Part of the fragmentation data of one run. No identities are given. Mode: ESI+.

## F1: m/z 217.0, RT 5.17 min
88.9 : 10; 110.0 : 9; 110.9 : 15; 114.0 : 22; 127.2 : 7; 146.8 : 12; 154.9 : 15; 156.5 : 16; 162.9 : 37; 171.0 : 24; 173.0 : 27; 184.7 : 7; 196.6 : 25; 198.8 : 100; 199.9 : 8; 216.9 : 9

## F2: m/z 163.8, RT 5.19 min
54.7 : 11; 60.9 : 9; 100.9 : 9; 101.5 : 8; 104.7 : 29; 105.8 : 6; 106.9 : 13; 116.7 : 10; 117.7 : 5; 122.3 : 33; 124.9 : 4; 130.8 : 28; 131.5 : 7; 133.3 : 14; 135.4 : 27; 144.8 : 9; 146.6 : 11; 148.7 : 21; 149.6 : 100; 163.7 : 12

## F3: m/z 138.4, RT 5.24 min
82.0 : 9; 92.9 : 14; 94.8 : 6; 110.5 : 3; 120.8 : 100; 124.6 : 39; 138.3 : 10

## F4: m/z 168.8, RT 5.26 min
81.0 : 5; 82.9 : 9; 92.7 : 3; 107.0 : 16; 112.9 : 2; 121.6 : 11; 122.7 : 15; 126.9 : 3; 131.6 : 7; 132.9 : 16; 135.7 : 3; 136.8 : 8; 139.8 : 4; 149.4 : 13; 150.7 : 100; 152.6 : 5; 153.9 : 13; 154.7 : 24

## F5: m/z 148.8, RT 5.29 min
84.9 : 8; 105.0 : 28; 112.9 : 16; 116.5 : 100; 130.8 : 56; 134.5 : 97; 137.7 : 23; 148.9 : 5

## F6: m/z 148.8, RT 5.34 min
70.8 : 5; 84.9 : 24; 102.7 : 23; 105.0 : 3; 107.8 : 3; 116.7 : 100; 120.7 : 11; 130.7 : 26; 133.8 : 23; 134.5 : 80; 138.8 : 7; 148.5 : 12

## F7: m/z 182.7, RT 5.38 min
104.7 : 16; 123.0 : 37; 126.8 : 22; 136.6 : 63; 137.2 : 11; 142.7 : 11; 149.5 : 8; 150.9 : 17; 154.7 : 76; 165.1 : 52; 167.5 : 100; 168.4 : 9

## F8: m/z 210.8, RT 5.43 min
79.6 : 4; 122.5 : 4; 126.6 : 9; 140.9 : 2; 149.0 : 100; 150.5 : 8; 161.0 : 4; 164.2 : 4; 165.0 : 4; 167.1 : 16; 174.6 : 2; 177.6 : 41; 182.9 : 5; 187.6 : 8; 190.5 : 4; 192.8 : 9; 193.5 : 6; 195.5 : 35; 196.2 : 31; 200.8 : 3; 211.2 : 4

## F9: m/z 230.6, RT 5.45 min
144.2 : 10; 148.4 : 8; 153.0 : 7; 171.0 : 28; 172.9 : 46; 212.8 : 100; 213.6 : 76; 216.5 : 45; 219.4 : 7

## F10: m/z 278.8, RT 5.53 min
121.8 : 7; 148.8 : 63; 163.0 : 4; 166.5 : 35; 204.6 : 100; 209.5 : 5; 233.8 : 10; 249.8 : 17; 260.1 : 25; 264.3 : 3; 278.9 : 26

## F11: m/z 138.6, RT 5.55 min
81.0 : 6; 82.9 : 15; 95.0 : 23; 119.6 : 14; 120.8 : 100

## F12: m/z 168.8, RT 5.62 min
80.9 : 4; 106.7 : 9; 109.1 : 3; 122.7 : 6; 126.7 : 4; 132.9 : 11; 136.7 : 14; 146.5 : 2; 150.6 : 100; 153.5 : 6; 154.5 : 31; 168.7 : 8

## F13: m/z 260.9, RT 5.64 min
135.9 : 100; 147.0 : 3; 155.0 : 9; 167.9 : 3; 176.3 : 4; 177.5 : 3; 197.0 : 6; 205.1 : 4; 215.9 : 12; 228.4 : 8; 231.7 : 3; 232.9 : 34; 242.7 : 14; 244.1 : 11; 250.8 : 3

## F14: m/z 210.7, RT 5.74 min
123.1 : 9; 132.9 : 13; 140.2 : 6; 148.4 : 11; 149.0 : 100; 175.8 : 6; 177.7 : 18; 192.0 : 14; 192.7 : 27; 195.2 : 16

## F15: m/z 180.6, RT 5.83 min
94.8 : 18; 104.8 : 23; 105.6 : 6; 119.3 : 6; 122.6 : 46; 138.9 : 5; 148.6 : 32; 162.7 : 100; 163.9 : 6; 166.1 : 10; 168.7 : 5

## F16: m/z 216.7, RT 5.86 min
112.9 : 13; 116.8 : 7; 119.0 : 8; 128.9 : 2; 146.7 : 29; 153.2 : 6; 160.5 : 4; 170.9 : 6; 173.1 : 8; 183.9 : 7; 188.7 : 6; 191.9 : 3; 198.8 : 100; 199.8 : 6; 202.2 : 8; 204.6 : 24; 206.6 : 6; 217.0 : 7

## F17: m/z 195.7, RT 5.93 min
79.0 : 10; 83.0 : 19; 88.8 : 15; 94.7 : 7; 106.7 : 23; 118.8 : 10; 132.9 : 14; 135.1 : 4; 150.3 : 4; 159.0 : 12; 162.8 : 31; 163.7 : 100; 165.6 : 8; 176.8 : 22; 178.7 : 17; 180.2 : 23; 181.4 : 77; 196.0 : 33

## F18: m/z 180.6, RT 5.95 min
79.1 : 9; 86.7 : 6; 104.5 : 3; 122.9 : 22; 124.7 : 6; 134.6 : 3; 148.3 : 21; 153.7 : 3; 154.4 : 7; 160.5 : 2; 161.4 : 3; 162.8 : 100; 165.9 : 12

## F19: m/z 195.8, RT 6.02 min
89.0 : 8; 132.8 : 7; 138.9 : 6; 149.9 : 4; 163.8 : 100; 166.9 : 10; 176.6 : 18; 177.8 : 18; 180.7 : 32; 181.5 : 88; 183.9 : 8; 196.1 : 4

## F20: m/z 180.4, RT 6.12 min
104.7 : 5; 110.9 : 8; 122.8 : 14; 123.5 : 3; 135.1 : 9; 148.7 : 10; 152.8 : 10; 162.1 : 17; 162.8 : 100; 165.7 : 12; 166.4 : 5; 167.3 : 6; 170.8 : 8

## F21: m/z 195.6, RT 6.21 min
72.6 : 32; 97.9 : 5; 124.8 : 5; 138.9 : 14; 149.1 : 6; 151.1 : 12; 162.4 : 5; 163.7 : 100; 167.0 : 10; 168.3 : 17; 176.4 : 19; 177.1 : 27; 178.7 : 3; 180.4 : 62; 181.4 : 17

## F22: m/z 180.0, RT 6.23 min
74.1 : 6; 102.8 : 12; 106.1 : 3; 135.7 : 8; 151.8 : 23; 153.0 : 10; 161.0 : 18; 162.7 : 100; 163.4 : 2; 180.1 : 8

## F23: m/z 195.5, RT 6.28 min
67.8 : 8; 88.9 : 25; 106.9 : 13; 108.9 : 15; 117.8 : 10; 124.9 : 42; 138.8 : 17; 143.2 : 4; 151.0 : 19; 158.5 : 5; 163.0 : 100; 163.9 : 28; 164.9 : 9; 166.6 : 23; 167.9 : 19; 176.9 : 46; 177.8 : 17; 178.6 : 5; 180.5 : 95; 181.4 : 61; 184.8 : 13

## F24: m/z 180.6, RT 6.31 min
95.0 : 7; 122.9 : 17; 123.9 : 2; 137.2 : 16; 138.8 : 17; 144.7 : 10; 148.6 : 30; 149.6 : 4; 151.7 : 7; 152.9 : 18; 162.8 : 100; 163.8 : 4; 166.5 : 15; 181.0 : 9

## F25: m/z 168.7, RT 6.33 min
83.0 : 3; 95.1 : 4; 106.1 : 3; 107.1 : 5; 109.1 : 10; 123.0 : 7; 124.0 : 5; 131.9 : 3; 132.6 : 13; 140.7 : 3; 146.5 : 3; 148.1 : 4; 149.3 : 5; 150.1 : 9; 150.8 : 100; 151.9 : 11; 153.4 : 6; 154.6 : 27; 168.4 : 10

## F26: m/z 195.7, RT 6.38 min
88.8 : 4; 121.0 : 4; 148.6 : 3; 151.0 : 4; 163.6 : 100; 166.7 : 6; 176.8 : 7; 178.0 : 3; 178.8 : 7; 181.3 : 66; 195.7 : 3

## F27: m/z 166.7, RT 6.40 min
94.8 : 10; 104.9 : 4; 106.7 : 31; 108.7 : 3; 110.9 : 5; 119.8 : 12; 124.9 : 5; 134.0 : 19; 134.8 : 71; 139.0 : 5; 147.8 : 3; 148.7 : 28; 149.9 : 3; 152.5 : 100; 156.4 : 3; 166.6 : 7

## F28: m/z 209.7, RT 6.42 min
94.9 : 16; 102.7 : 17; 134.1 : 14; 134.8 : 27; 135.8 : 27; 150.7 : 51; 153.2 : 26; 163.2 : 3; 176.7 : 42; 177.8 : 77; 181.3 : 15; 191.8 : 100; 192.6 : 89; 194.6 : 13; 195.6 : 26

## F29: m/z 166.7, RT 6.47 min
51.7 : 20; 81.1 : 5; 89.0 : 4; 104.9 : 32; 107.0 : 14; 108.1 : 4; 119.9 : 22; 124.9 : 3; 131.0 : 13; 134.7 : 37; 137.9 : 3; 148.5 : 45; 149.5 : 4; 152.6 : 100; 166.5 : 17

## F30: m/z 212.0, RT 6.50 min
137.6 : 19; 148.9 : 100; 149.8 : 15; 150.9 : 5; 152.7 : 12; 164.6 : 9; 166.9 : 24; 176.7 : 32; 183.1 : 8; 193.0 : 14; 193.7 : 8; 194.8 : 19; 211.9 : 35

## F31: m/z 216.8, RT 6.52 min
81.0 : 5; 112.9 : 13; 126.9 : 3; 152.8 : 6; 154.9 : 21; 156.8 : 10; 170.9 : 15; 172.6 : 17; 173.8 : 13; 180.6 : 6; 184.8 : 12; 189.7 : 11; 198.7 : 100; 214.6 : 5; 216.8 : 6

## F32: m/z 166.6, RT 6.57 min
104.8 : 47; 106.9 : 4; 120.2 : 16; 120.8 : 5; 124.9 : 6; 132.7 : 7; 134.6 : 9; 135.5 : 4; 138.4 : 26; 148.7 : 78; 151.6 : 31; 152.6 : 100; 154.5 : 9; 166.6 : 17

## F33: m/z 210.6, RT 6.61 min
82.6 : 9; 104.8 : 10; 119.0 : 6; 122.7 : 5; 142.2 : 12; 149.1 : 100; 150.9 : 13; 153.5 : 21; 163.7 : 50; 167.1 : 15; 175.7 : 9; 177.5 : 55; 181.5 : 14; 182.8 : 5; 192.7 : 57; 195.5 : 78; 196.7 : 8; 201.6 : 9; 205.6 : 5

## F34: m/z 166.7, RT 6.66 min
80.6 : 12; 104.9 : 23; 107.1 : 9; 119.8 : 3; 120.9 : 4; 134.7 : 44; 138.8 : 34; 147.5 : 10; 148.4 : 53; 149.3 : 8; 151.7 : 5; 152.6 : 100; 166.7 : 27

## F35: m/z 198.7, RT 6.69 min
72.2 : 4; 84.8 : 3; 110.5 : 3; 124.7 : 9; 138.8 : 8; 141.0 : 18; 150.9 : 7; 156.7 : 7; 162.9 : 7; 163.9 : 5; 165.7 : 14; 166.8 : 36; 169.9 : 15; 178.6 : 8; 180.9 : 100; 183.6 : 4; 184.5 : 39

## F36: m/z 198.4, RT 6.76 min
70.8 : 22; 93.8 : 12; 98.9 : 12; 108.9 : 28; 130.0 : 10; 131.5 : 3; 162.8 : 100; 165.6 : 49; 166.6 : 14; 168.4 : 9; 170.1 : 37; 179.3 : 13; 181.0 : 27; 182.9 : 41; 198.8 : 20

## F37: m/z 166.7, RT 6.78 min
104.9 : 20; 108.8 : 6; 111.0 : 5; 119.9 : 5; 122.2 : 8; 123.0 : 11; 133.2 : 14; 134.8 : 9; 138.9 : 15; 147.4 : 11; 148.1 : 8; 148.8 : 51; 152.5 : 100; 166.3 : 38

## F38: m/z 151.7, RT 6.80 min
67.0 : 7; 88.7 : 28; 105.0 : 24; 106.3 : 13; 108.9 : 14; 132.7 : 24; 134.7 : 100; 150.0 : 4

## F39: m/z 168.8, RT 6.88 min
80.8 : 7; 105.8 : 2; 106.9 : 17; 123.0 : 4; 126.9 : 4; 132.9 : 12; 136.5 : 7; 149.8 : 20; 150.8 : 100; 154.7 : 6

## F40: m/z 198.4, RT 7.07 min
56.9 : 10; 80.9 : 28; 92.5 : 24; 135.7 : 12; 139.0 : 16; 141.8 : 14; 163.0 : 13; 163.8 : 3; 166.3 : 29; 169.9 : 67; 170.7 : 13; 179.3 : 10; 180.1 : 17; 180.8 : 100; 183.7 : 27; 184.4 : 14; 198.1 : 20

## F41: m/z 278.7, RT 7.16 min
114.6 : 29; 149.0 : 59; 175.6 : 19; 204.7 : 100; 214.8 : 57; 219.1 : 9; 224.7 : 30; 226.8 : 3; 231.8 : 20; 232.8 : 25; 235.9 : 9; 236.5 : 14; 242.5 : 9; 249.5 : 11; 259.9 : 69; 260.8 : 13; 264.8 : 23

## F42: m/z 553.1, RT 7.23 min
169.0 : 10; 196.8 : 13; 210.9 : 6; 243.9 : 100; 309.8 : 5; 325.9 : 5; 343.0 : 39; 366.1 : 7; 376.6 : 3; 406.9 : 5; 439.9 : 4; 517.3 : 6; 535.9 : 7; 553.0 : 6

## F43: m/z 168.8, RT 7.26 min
94.8 : 2; 104.5 : 6; 107.0 : 3; 108.9 : 5; 131.7 : 4; 132.7 : 10; 136.6 : 3; 149.6 : 2; 150.7 : 100; 154.7 : 22; 168.8 : 8

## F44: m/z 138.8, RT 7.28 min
92.8 : 17; 95.1 : 27; 108.9 : 3; 110.1 : 9; 120.8 : 100; 124.8 : 4

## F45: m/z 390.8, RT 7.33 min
111.6 : 3; 112.6 : 3; 149.0 : 65; 158.7 : 9; 165.5 : 8; 166.7 : 100; 180.7 : 6; 260.2 : 20; 278.1 : 18; 278.8 : 36; 326.9 : 3; 332.1 : 8; 334.4 : 3; 373.1 : 14; 376.3 : 12

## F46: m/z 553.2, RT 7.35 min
228.7 : 4; 243.9 : 100; 343.0 : 14; 406.9 : 3; 440.1 : 14; 445.8 : 3; 491.7 : 17; 497.8 : 20; 506.3 : 7; 536.5 : 7

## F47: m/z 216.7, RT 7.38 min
71.7 : 6; 103.7 : 7; 110.2 : 13; 110.9 : 12; 127.9 : 14; 153.1 : 44; 155.8 : 17; 158.7 : 16; 159.7 : 10; 173.1 : 18; 180.8 : 13; 198.7 : 100

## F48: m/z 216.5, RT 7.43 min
85.6 : 10; 103.0 : 11; 140.9 : 12; 159.6 : 7; 172.8 : 7; 174.8 : 2; 180.0 : 14; 183.6 : 4; 188.8 : 3; 198.1 : 21; 198.8 : 100; 200.7 : 2; 205.2 : 5; 206.8 : 9

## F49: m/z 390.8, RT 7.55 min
112.4 : 6; 148.9 : 100; 166.3 : 10; 166.9 : 27; 180.7 : 5; 224.3 : 7; 260.2 : 23; 271.4 : 10; 273.9 : 7; 278.8 : 57; 318.6 : 4; 343.4 : 7; 353.8 : 7; 373.1 : 5

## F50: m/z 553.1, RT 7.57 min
197.0 : 12; 226.6 : 8; 243.9 : 100; 248.3 : 18; 343.1 : 47; 372.1 : 25; 400.5 : 5; 421.3 : 6; 509.2 : 38; 524.2 : 6; 536.0 : 13; 541.5 : 13; 544.0 : 4

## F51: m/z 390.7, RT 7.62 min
112.7 : 12; 149.1 : 100; 166.2 : 7; 166.8 : 19; 260.6 : 16; 278.6 : 80; 371.7 : 6; 375.9 : 5

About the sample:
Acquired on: LCQ Advantage
Treatment: untreated
Run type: medium control
Study: Biofilm inhibitor taurolithocholic acid alters colony morphology, specialized metabolism, and virulence of Pseudomonas aeruginosa
Repository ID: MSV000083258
